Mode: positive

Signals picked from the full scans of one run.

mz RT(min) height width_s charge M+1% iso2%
113.018 9.25 9.1e0 7 - - -
101.065 9.25 8.8e0 5 - - -
100.011 9.25 8.0e0 4 - - -
130.008 9.27 1.7e1 8 - - -
176.968 9.27 7.2e0 4 - - -
186.957 9.28 5.3e1 5 - - -
128.955 9.29 5.4e1 3 - - -
154.986 9.29 1.9e1 6 - - -
277.185 9.30 1.3e1 5 - - -
128.950 9.33 4.8e1 5 - - -
139.989 9.33 2.6e1 21 - - -
116.978 9.33 6.1e0 5 - - -
159.963 9.34 1.2e1 5 - - -
111.519 9.38 1.7e1 20 - - -
101.070 9.38 1.2e1 4 - - -
145.929 9.39 1.0e1 4 - - -
158.000 9.39 2.5e1 6 - - -
139.028 9.39 6.9e0 4 - - -
241.881 9.40 2.4e1 4 - - -
171.987 9.40 1.5e1 4 - - -
153.975 9.42 7.1e0 3 - - -
102.098 9.43 8.1e0 5 - - -
100.506 9.45 2.0e1 3 - - -
112.957 9.45 1.4e1 2 - - -
128.955 9.45 4.4e1 9 - - -
153.984 9.46 1.4e1 4 - - -
102.013 9.46 1.1e1 4 - - -
228.266 9.46 7.1e0 4 - - -
159.963 9.47 1.4e1 4 - - -
186.961 9.50 4.4e1 3 - - -
130.967 9.51 5.4e1 46 - - -
128.952 9.51 4.8e1 20 - - -
154.989 9.52 2.0e1 5 - - -
140.999 9.52 1.3e1 2 - - -
113.016 9.52 1.2e1 12 - - -
117.934 9.53 7.1e0 4 - - -
117.966 9.54 1.2e1 6 - - -
130.004 9.56 1.1e1 4 - - -
158.004 9.56 2.6e1 6 - - -
111.521 9.56 2.2e1 21 - - -
